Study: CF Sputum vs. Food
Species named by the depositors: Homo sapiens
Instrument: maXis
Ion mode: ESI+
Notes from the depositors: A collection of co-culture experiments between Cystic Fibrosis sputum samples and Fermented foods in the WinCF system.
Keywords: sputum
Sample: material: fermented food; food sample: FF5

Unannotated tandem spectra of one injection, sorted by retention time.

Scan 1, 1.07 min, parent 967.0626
923.0122:19|922.0095:100
792.6506:12|714.0784:13
665.7687:13|616.9963:14
520.9528:16|513.1468:13
390.1321:14|203.0553:26

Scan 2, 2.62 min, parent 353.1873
290.1593:12|235.1164:12
215.1376:14|186.1295:15
163.0390:100|145.0254:12
144.0820:18|141.0681:12
136.0748:21|129.1023:13

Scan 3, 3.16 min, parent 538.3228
377.1480:23|287.0532:34
229.1180:100|221.1284:27
211.1449:42|207.0671:22
175.0373:20|132.0637:40
120.0823:26|110.0707:23

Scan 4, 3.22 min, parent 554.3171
340.1847:21|328.0784:20
243.1339:50|229.1149:23
226.1181:19|215.1401:27
197.1281:55|169.1329:100
147.0457:19|145.0624:22

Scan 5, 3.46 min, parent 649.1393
649.1401:23|347.0938:38
346.0526:19|345.0574:22
344.0516:100|342.2429:15
227.1473:10|211.1412:16
136.0770:15|86.0929:15

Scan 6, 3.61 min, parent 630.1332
627.8820:28|434.2012:29
414.2191:29|372.1923:46
351.0303:27|348.0989:39
347.0940:100|287.0582:34
213.1222:33|186.0927:28

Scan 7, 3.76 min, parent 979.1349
578.3387:12|502.0665:42
501.0652:100|480.0897:13
479.0833:14|325.0297:28
303.0518:16|223.1000:12
209.0904:13|177.0586:13

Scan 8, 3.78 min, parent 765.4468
595.3561:13|595.3453:16
474.2411:11|387.2257:12
386.2105:19|385.2095:100
321.0521:12|269.1604:13
268.1666:18|183.1486:15

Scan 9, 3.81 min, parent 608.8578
608.8607:23|552.8168:33
480.3083:32|345.0993:24
304.0831:21|303.0876:100
287.0598:19|268.1618:20
257.1593:24|254.1500:25

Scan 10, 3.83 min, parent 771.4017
771.3974:27|560.3050:22
560.2742:35|559.2710:79
399.2013:21|374.1905:19
373.1907:66|287.0540:17
213.1226:100|118.0691:35

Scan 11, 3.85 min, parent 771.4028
771.4055:45|559.2712:100
531.2778:42|382.1809:48
373.2338:53|373.1865:68
287.0577:30|284.1339:44
274.1219:59|213.1209:91

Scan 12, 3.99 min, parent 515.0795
339.0462:20|275.0959:18
270.9640:16|227.1744:23
219.0600:16|195.0685:19
164.0394:30|163.0382:100
135.0416:33|117.0321:16

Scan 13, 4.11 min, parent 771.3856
656.3154:19|561.2702:20
560.2726:17|559.2717:75
399.2064:22|373.1902:100
287.0541:19|274.1223:31
214.1252:17|213.1239:37

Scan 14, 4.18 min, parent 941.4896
941.4893:34|866.4459:11
656.3262:13|571.3173:8
569.3058:28|560.2666:16
559.2675:25|384.2349:27
383.2297:100|373.1912:32

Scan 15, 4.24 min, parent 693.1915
520.7726:16|359.0919:22
358.0908:62|328.0803:100
327.0728:33|207.0636:16
198.0131:27|197.0062:28
177.0511:21|160.0757:20

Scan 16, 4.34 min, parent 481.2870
481.2846:100|412.2882:15
363.1956:20|334.2334:16
289.0545:21|279.1736:14
227.1504:18|183.1139:14
169.0541:17|151.0471:20

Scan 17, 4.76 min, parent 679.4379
402.6539:2|369.2145:3
354.2311:4|353.2299:18
352.2171:24|351.2141:100
349.1981:7|335.2206:2
238.2692:2|173.1221:3

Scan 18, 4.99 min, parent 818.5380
490.3022:11|489.3018:34
488.2980:100|487.1472:8
467.3178:6|466.3054:5
463.2516:4|430.2906:9
413.2839:7|353.2286:7

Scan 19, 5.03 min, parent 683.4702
494.4053:11|369.1944:12
364.1604:11|355.2390:17
354.2325:30|353.2298:100
351.2132:52|293.1877:10
233.1728:10|191.8946:10

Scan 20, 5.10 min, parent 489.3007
489.2978:100|472.2929:42
471.2992:53|470.2831:73
414.2702:48|413.2602:77
412.2815:38|167.9890:28
110.0694:27|107.0518:35

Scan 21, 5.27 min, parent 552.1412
494.1799:15|424.1208:17
423.1183:100|355.1844:17
316.1279:15|225.1008:23
213.1631:15|199.1262:16
199.0199:25|106.0793:15

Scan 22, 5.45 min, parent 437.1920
437.1914:100|350.2937:11
347.1644:11|243.1823:24
190.9620:10|133.1045:12
119.0865:11|117.0937:13
96.9585:10|84.0815:14

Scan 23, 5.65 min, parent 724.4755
437.2493:20|437.1924:100
410.1659:12|409.1670:23
388.2940:11|331.2153:10
330.2032:10|243.2012:12
217.0613:10|201.1201:10

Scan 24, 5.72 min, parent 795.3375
697.8132:13|606.5614:22
545.1104:13|460.9708:14
410.1650:38|409.1633:100
189.0851:12|162.9901:13
139.1248:15|135.0080:16

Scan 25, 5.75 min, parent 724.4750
469.9462:6|454.1968:6
439.2032:14|438.1986:18
437.2675:9|437.1933:100
409.1647:9|300.1342:7
284.0730:6|277.0974:6

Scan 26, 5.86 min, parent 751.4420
453.1686:10|439.2003:15
438.1981:25|437.1934:100
353.1089:10|350.2049:10
339.2842:10|333.2007:12
312.2595:10|183.1249:10

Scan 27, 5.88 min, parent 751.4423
674.3377:10|553.2253:11
439.1992:16|438.1975:42
437.1948:100|437.0318:11
337.2400:26|316.2826:12
288.2881:17|84.0816:11

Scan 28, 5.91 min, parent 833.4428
545.9833:7|438.1980:50
437.1934:100|435.2363:8
419.3210:7|338.2669:9
296.2009:8|258.1423:8
233.1698:7|184.0720:11

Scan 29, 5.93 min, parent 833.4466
826.6492:11|687.2203:12
523.1610:12|491.1313:12
454.1801:11|438.1953:44
437.1923:100|419.2362:11
214.0871:11|119.0810:12

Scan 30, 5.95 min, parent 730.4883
441.2097:7|440.1999:7
419.2433:14|359.2163:7
337.2340:16|333.2000:10
317.2874:18|316.2852:100
298.2740:9|288.2881:7

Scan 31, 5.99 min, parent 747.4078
438.1942:37|437.1938:100
416.2111:7|415.2153:12
333.2029:13|332.3121:5
316.2824:9|264.1339:12
135.0818:7|119.0847:7

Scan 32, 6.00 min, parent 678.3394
484.0465:4|439.1992:11
438.1967:33|437.1952:100
435.7355:4|423.2621:4
338.2717:4|337.2287:5
317.2970:4|316.2888:4

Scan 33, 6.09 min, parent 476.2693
335.2562:16|305.2688:17
304.2643:100|229.0750:16
136.0818:15|135.0793:15
119.0836:33|109.0667:15
107.0870:15|93.0661:14

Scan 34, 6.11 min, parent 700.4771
438.1977:12|437.1936:39
317.2956:9|289.2901:12
288.2867:47|287.2777:34
286.2748:100|269.2619:11
268.2650:41|217.1403:8

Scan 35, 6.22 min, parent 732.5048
439.1932:5|438.1987:13
437.1940:43|319.3051:18
318.3000:47|317.3238:17
316.3213:100|301.2913:5
300.2908:6|282.2757:7

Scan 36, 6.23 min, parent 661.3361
494.2709:38|493.2654:40
488.1359:17|472.1813:16
438.1967:22|437.1934:100
322.2683:17|241.0729:17
209.1169:38|135.0806:69

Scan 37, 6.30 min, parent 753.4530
439.1994:7|438.1958:47
437.1932:100|436.8157:7
339.2505:13|337.2357:10
337.2100:7|271.1998:8
166.9192:7|129.1080:9

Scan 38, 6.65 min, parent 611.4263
320.2275:11|319.2245:35
318.2090:29|317.2078:100
316.3185:11|315.1947:25
299.1969:25|289.1719:10
272.2945:13|218.9368:9

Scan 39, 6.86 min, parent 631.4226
353.2009:74|337.2300:29
337.1888:20|337.1736:33
336.1855:21|335.1878:100
334.2068:24|333.2036:52
319.2192:55|207.1006:29

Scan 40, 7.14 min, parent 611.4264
609.4377:6|609.2701:11
549.2573:6|433.1718:4
343.2213:5|319.2175:5
318.2122:18|317.2080:100
315.1901:20|256.1568:5

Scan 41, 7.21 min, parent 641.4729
639.3990:17|459.2697:12
350.2499:11|345.2574:18
344.2561:100|343.2224:80
321.2408:12|318.2110:16
317.2051:13|133.0848:16

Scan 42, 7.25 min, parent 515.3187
515.3168:100|486.7320:19
469.0984:19|349.1567:15
344.2268:18|322.2382:20
321.2415:20|317.2229:18
237.1817:15|216.0872:16

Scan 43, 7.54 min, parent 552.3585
552.3596:100|523.2841:9
494.2579:8|302.1396:11
301.1396:41|288.2838:15
277.2121:21|273.1774:9
186.0938:8|184.0751:19

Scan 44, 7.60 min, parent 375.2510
375.2509:100|373.2369:15
341.2090:12|330.3186:11
195.1020:12|135.9126:11
131.0835:14|116.0829:11
108.0911:12|107.0870:13

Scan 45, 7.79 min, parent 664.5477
368.3036:19|367.3041:34
366.2975:100|365.2589:14
363.2856:11|363.1649:14
322.2467:19|321.2411:60
311.2596:15|114.0955:11

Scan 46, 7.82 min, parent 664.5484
367.3065:21|366.2970:100
361.2399:14|350.2722:19
324.2239:15|322.2476:20
321.2370:50|305.2707:12
264.2628:14|164.9172:18

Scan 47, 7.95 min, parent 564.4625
564.4608:100|336.2701:15
321.2066:34|317.2092:16
311.2555:22|270.3193:16
270.2800:27|227.1357:17
184.0743:26|172.0038:16

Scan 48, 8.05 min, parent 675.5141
378.2731:15|377.2671:59
349.2389:15|348.2593:24
347.2910:13|346.2439:14
322.2660:28|322.2432:21
321.2411:100|319.2291:13

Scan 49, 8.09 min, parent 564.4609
564.4616:100|321.2392:11
321.2067:27|288.2855:8
286.3110:7|271.2854:14
270.2782:54|265.1411:10
221.1155:9|179.1069:7

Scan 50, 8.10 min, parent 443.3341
443.3336:100|400.2888:13
378.1497:15|309.2530:14
294.2201:14|275.2150:13
231.0229:16|217.0876:13
151.1464:13|116.0743:14

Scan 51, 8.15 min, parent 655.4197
395.2103:12|343.2261:15
335.2523:15|305.1347:12
302.1422:12|301.1411:52
300.2951:16|260.1733:19
259.1691:100|193.1687:12

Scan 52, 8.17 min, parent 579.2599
562.4567:12|537.2798:10
536.2689:35|535.2691:100
524.3906:12|517.2626:11
433.2170:9|301.1394:20
270.2794:25|219.1044:8

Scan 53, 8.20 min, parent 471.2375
471.2375:100|469.3420:22
299.3140:21|298.3095:51
271.2852:27|199.1350:16
166.1319:16|154.0908:16
142.9385:33|85.0633:19

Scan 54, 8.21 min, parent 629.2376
554.2258:52|553.2225:100
525.2249:12|353.2193:8
349.2637:8|348.2325:9
306.1045:8|303.1970:8
287.3168:8|286.3129:9

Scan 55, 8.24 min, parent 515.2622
515.2623:100|513.4301:13
314.7193:17|270.2788:37
262.2496:12|214.1743:16
195.1348:12|138.1067:12
85.0779:13|78.0405:15

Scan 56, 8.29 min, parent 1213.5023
921.4785:6|659.2419:6
609.2582:17|608.2580:51
607.6277:6|607.2570:100
599.5308:6|555.1860:7
527.0925:6|359.2686:7

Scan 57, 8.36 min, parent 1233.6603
587.4562:24|586.4540:48
585.4500:100|567.4366:30
335.2592:43|325.1096:96
307.2278:52|215.1746:23
163.0604:80|145.0479:18

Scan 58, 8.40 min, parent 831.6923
831.6929:19|747.5300:6
689.6382:6|607.0250:6
433.2582:6|367.2053:7
185.0756:13|184.0732:100
142.9450:6|104.1027:7

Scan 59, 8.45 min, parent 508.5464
508.5462:100|371.2500:10
289.2867:16|288.2905:17
284.2987:13|270.2767:34
223.1775:9|219.1746:37
211.1855:9|169.0782:10

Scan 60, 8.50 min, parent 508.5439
508.5459:100|418.3042:13
329.2646:11|313.2649:12
270.2798:20|259.0919:11
237.2245:12|219.1761:28
203.1408:15|105.0745:11

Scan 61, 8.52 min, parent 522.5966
522.5967:100|381.3312:8
298.2756:10|280.2645:7
272.2259:8|270.2761:10
207.0780:6|132.0862:6
109.1054:15|81.0705:7

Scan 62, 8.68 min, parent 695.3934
695.3954:100|379.2817:26
363.2855:10|339.1567:12
337.1703:15|336.1513:11
233.0152:9|201.1680:9
174.9651:11|114.0360:9

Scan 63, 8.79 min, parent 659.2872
659.2854:100|639.3036:15
541.5240:15|380.2238:15
363.3566:16|361.2680:18
323.1837:39|291.2236:18
259.1716:16|84.0797:14

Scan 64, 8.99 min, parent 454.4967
454.4973:100|419.2681:22
255.2792:20|230.2465:18
212.2008:21|184.0729:20
179.1760:20|174.9992:18
139.9749:19|101.0707:18

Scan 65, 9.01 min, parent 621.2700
621.2710:100|593.2790:18
563.2603:14|562.2528:14
561.2521:24|533.2500:15
473.1837:13|339.2545:8
189.1342:8|125.0698:8

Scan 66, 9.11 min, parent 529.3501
529.3497:100|282.2727:21
251.1234:20|233.1187:21
168.1571:18|142.9992:21
133.0627:27|119.0860:44
109.0981:18|107.0899:20

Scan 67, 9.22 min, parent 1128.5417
1124.6788:11|737.9619:10
676.9468:9|594.2808:24
593.2769:59|537.2774:13
536.2722:40|535.2686:100
534.1071:10|175.1517:9

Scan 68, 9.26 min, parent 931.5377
931.5365:100|536.2762:13
535.2704:37|508.2876:13
464.3316:12|461.3168:12
339.1267:13|308.3308:12
291.2137:15|107.0912:16

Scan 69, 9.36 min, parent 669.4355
669.4333:100|667.4503:27
385.2358:16|309.1965:18
271.2591:24|264.2726:29
204.0889:18|186.0770:20
168.0647:18|126.0554:18

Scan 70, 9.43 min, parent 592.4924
592.4911:78|534.2580:33
533.2568:42|478.3528:38
335.2141:33|310.3097:37
298.3079:100|265.1450:40
161.1313:34|155.1091:34

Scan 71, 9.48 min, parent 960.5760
960.5700:100|853.3927:11
468.1345:13|357.1431:12
353.2644:15|318.2311:14
278.8544:16|256.1184:12
249.1613:12|216.0901:11

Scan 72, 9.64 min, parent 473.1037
473.1017:54|471.3981:16
471.3383:23|471.2530:15
471.1024:39|427.3441:19
173.1180:30|172.1145:100
132.1090:17|116.0557:41

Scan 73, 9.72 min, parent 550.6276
550.6298:100|509.5492:14
508.5472:21|505.3403:13
402.0247:12|395.2461:11
177.0723:11|125.0678:18
119.0855:20|102.0905:12

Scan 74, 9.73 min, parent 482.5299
482.5311:100|480.5551:16
465.5180:8|464.5183:11
282.3166:10|258.2787:9
255.2836:6|254.2836:12
240.2720:4|226.2515:6

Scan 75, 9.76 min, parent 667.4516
667.4555:100|665.4180:20
608.2986:17|607.2966:36
337.2729:32|333.2050:22
313.2822:21|264.2682:53
138.0525:24|127.0406:17

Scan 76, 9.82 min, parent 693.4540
693.4554:100|691.4956:17
690.5301:11|649.4413:10
597.3670:10|505.3464:13
426.3188:10|307.2233:12
293.2152:11|227.1298:13

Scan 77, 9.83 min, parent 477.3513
433.3702:88|347.3947:77
318.3127:77|310.7019:76
299.2675:77|298.3191:93
243.1795:100|211.9202:95
145.0985:83|105.0684:78

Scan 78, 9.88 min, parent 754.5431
754.5451:100|617.4495:5
615.5410:7|615.5085:6
613.4872:6|599.5001:6
339.2872:5|184.0722:14
164.0067:6|81.0704:6

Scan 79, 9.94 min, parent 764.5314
395.2432:6|353.2684:6
345.2084:5|261.2234:11
185.0781:8|184.0715:100
165.1221:7|107.0871:7
95.0868:5|86.0968:6

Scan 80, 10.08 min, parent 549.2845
549.2841:100|521.2980:11
508.5374:10|460.2168:6
448.2146:6|447.2112:8
353.2722:6|209.1536:9
205.0714:6|125.0853:6

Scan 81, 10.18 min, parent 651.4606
651.4588:100|649.4397:13
648.4570:13|635.2775:13
427.3071:10|335.2599:15
317.2059:17|286.3094:11
184.1029:10|182.1258:11

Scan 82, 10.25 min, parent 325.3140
285.2976:29|284.2954:100
266.3120:10|254.1278:13
192.8762:11|186.2153:12
141.1274:11|127.9138:12
123.1126:11|111.0815:11

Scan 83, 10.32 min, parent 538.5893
538.5891:100|536.6107:54
536.3259:22|536.2690:20
522.4459:26|503.4471:23
282.3096:26|223.1625:20
183.1031:21|149.0954:19

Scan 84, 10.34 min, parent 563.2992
563.3007:100|561.4164:8
535.2977:12|517.2440:6
435.2505:13|260.1262:6
193.1991:6|145.1032:6
124.0870:16|101.0772:7

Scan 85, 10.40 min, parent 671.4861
671.4882:100|669.4711:11
581.3741:11|540.3760:11
391.2638:12|355.2675:10
351.2140:11|335.2180:27
196.1337:10|124.0872:16

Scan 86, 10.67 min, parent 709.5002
709.5013:100|638.2810:10
571.4648:14|431.2757:16
375.2519:15|281.2009:9
233.2001:9|215.0917:10
183.1328:11|101.0706:10

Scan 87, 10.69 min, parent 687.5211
392.2793:26|336.2656:41
335.2586:100|318.2507:27
317.2446:73|307.2615:19
289.2498:41|259.2067:27
147.1190:19|111.0791:18

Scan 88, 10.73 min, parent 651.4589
651.4590:100|649.4963:21
648.4926:18|371.2167:10
337.2763:18|317.2074:25
315.1904:12|154.1031:10
142.0404:12|101.0698:11

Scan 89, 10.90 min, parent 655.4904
655.4894:100|653.4745:58
598.8501:18|593.4936:30
592.4908:19|406.2929:18
383.2479:22|375.2446:19
319.2252:33|191.0695:19

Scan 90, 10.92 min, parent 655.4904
655.4880:100|653.4751:61
652.4532:14|592.4915:14
339.2732:16|337.2676:16
319.2253:15|217.1052:16
124.0881:17|102.0764:12

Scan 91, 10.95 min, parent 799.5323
799.5369:100|765.6654:10
272.1930:10|230.9202:10
227.2001:10|227.1478:10
184.0729:85|177.0009:10
165.1136:10|158.1491:10

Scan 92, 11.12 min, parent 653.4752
653.4766:100|651.4584:7
651.3910:9|615.4837:7
338.2735:12|318.2084:11
317.2094:7|264.2716:11
216.1078:7|109.1146:7

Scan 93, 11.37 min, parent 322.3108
322.3090:100|292.1392:13
242.9965:13|165.1314:16
158.0690:12|152.1034:11
134.1111:11|109.0646:12
97.0496:17|95.0848:11

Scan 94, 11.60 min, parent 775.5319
775.5334:49|772.6202:12
717.4365:5|657.5186:7
593.4460:6|571.4724:6
401.3636:6|187.1360:7
184.0725:100|86.0950:9

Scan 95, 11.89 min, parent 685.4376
685.4383:100|683.4332:16
682.5140:13|667.6398:12
536.5088:13|376.2583:12
375.2449:18|199.0764:13
191.1081:13|124.0895:13

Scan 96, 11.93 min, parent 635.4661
635.4659:100|633.4700:12
357.2530:11|336.2635:14
335.2589:20|331.1362:11
319.3105:13|301.2173:14
207.1555:11|121.1028:11

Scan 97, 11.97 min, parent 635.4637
635.4628:100|587.4292:14
543.5151:13|357.2341:17
335.2568:18|302.2180:15
250.2511:15|219.0072:15
217.2047:18|190.1115:14

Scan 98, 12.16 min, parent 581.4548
581.4542:100|579.3409:18
537.5776:29|536.5764:34
349.2457:15|324.2895:14
303.2253:33|301.2329:26
282.1368:13|125.0677:13

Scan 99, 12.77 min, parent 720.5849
720.5875:11|718.5743:11
406.1642:16|269.2099:10
185.0745:27|184.0715:100
117.0981:12|107.9672:12
101.0666:26|94.0814:10

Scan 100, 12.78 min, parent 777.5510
777.5502:30|750.7019:5
638.4905:9|637.4745:5
498.3079:6|264.1884:5
185.0747:10|184.0731:100
133.0842:6|115.0893:5

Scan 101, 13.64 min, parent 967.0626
922.0130:100|788.7781:16
773.4173:19|770.4019:16
747.8001:16|695.1635:19
667.6123:23|392.2518:16
341.0068:15|319.9778:15

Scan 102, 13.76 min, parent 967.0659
924.0545:11|923.0107:19
922.0068:100|845.9698:13
737.0549:14|718.7354:12
675.4167:14|673.4602:13
647.1304:11|435.7816:11
